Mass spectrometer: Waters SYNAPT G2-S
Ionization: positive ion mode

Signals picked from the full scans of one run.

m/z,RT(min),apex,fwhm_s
381.260,0.16,2.5e2,12
172.153,0.16,2.2e2,9
263.238,0.17,2.6e2,9
281.171,0.17,2.3e2,7
338.237,0.17,2.0e2,10
420.187,0.17,1.6e2,8
128.119,0.21,3.0e2,7
224.128,0.21,2.8e2,9
360.245,0.21,2.5e2,7
406.718,0.21,2.2e2,8
213.111,0.23,3.3e2,6
205.159,0.23,2.9e2,7
134.071,0.23,2.7e2,10
192.138,0.23,2.4e2,9
164.931,0.24,1.9e2,5
141.071,0.26,3.8e2,5
166.096,0.26,2.6e2,9
150.014,0.26,2.2e2,10
637.464,0.28,4.6e2,4
353.715,0.36,3.1e3,7
393.221,0.36,1.2e3,5
353.306,0.36,1.1e3,10
239.118,0.36,8.4e2,6
376.096,0.36,8.1e2,7
375.688,0.36,7.4e2,7
284.295,0.36,7.1e2,16
172.956,0.36,6.5e2,15
353.015,0.38,5.4e6,7
374.997,0.38,1.2e6,8
230.966,0.38,1.5e5,7
315.193,0.38,1.3e5,7
227.118,0.38,1.3e5,7
437.193,0.38,5.2e4,9
249.100,0.38,2.5e4,8
350.999,0.38,1.8e4,7
478.911,0.38,1.5e4,7
255.113,0.38,1.3e4,7
305.028,0.38,1.2e4,7
547.184,0.38,1.1e4,9
277.095,0.38,7.5e3,8
415.211,0.38,6.7e3,9
525.202,0.38,6.7e3,8
277.180,0.38,6.6e3,8
291.195,0.38,5.3e3,7
131.930,0.38,4.7e3,9
331.188,0.38,4.7e3,7
205.122,0.38,4.6e3,9
500.893,0.38,4.6e3,9
373.046,0.38,4.3e3,7
393.136,0.38,4.3e3,6
353.612,0.38,4.1e3,7
377.164,0.38,3.5e3,7
390.970,0.38,3.1e3,9
390.991,0.38,3.1e3,8
118.065,0.38,2.9e3,9
292.201,0.38,2.9e3,7
301.141,0.38,2.7e3,11
353.745,0.38,2.7e3,7
329.008,0.38,2.5e3,8
353.993,0.38,2.4e3,5
563.158,0.38,2.3e3,10
383.107,0.38,2.3e3,6
353.454,0.38,2.2e3,8
353.397,0.38,2.1e3,11
388.976,0.38,2.1e3,7
103.054,0.38,2.1e3,8
380.225,0.38,2.1e3,7
760.943,0.38,2.0e3,7
421.232,0.38,1.9e3,10
133.927,0.38,1.9e3,9
226.107,0.38,1.9e3,7
436.967,0.38,1.8e3,7
72.937,0.38,1.7e3,9
261.131,0.38,1.6e3,14
237.111,0.38,1.6e3,7
352.193,0.38,1.6e3,6
353.838,0.38,1.6e3,7
184.093,0.38,1.5e3,9
372.981,0.38,1.5e3,9
119.086,0.38,1.5e3,10
353.423,0.38,1.5e3,10
345.204,0.38,1.5e3,9
489.208,0.38,1.5e3,7
323.225,0.38,1.4e3,9
116.972,0.38,1.4e3,9
353.321,0.38,1.4e3,8
653.082,0.38,1.4e3,9
329.243,0.38,1.3e3,9
355.187,0.38,1.3e3,7
311.219,0.38,1.3e3,9
283.109,0.38,1.2e3,8
139.988,0.38,1.2e3,9
295.193,0.38,1.2e3,10
301.213,0.38,1.2e3,9
123.055,0.38,1.2e3,9
167.994,0.38,1.2e3,6
325.202,0.38,1.1e3,6
333.166,0.38,1.0e3,6
97.969,0.38,1.0e3,10
244.264,0.38,9.5e2,9
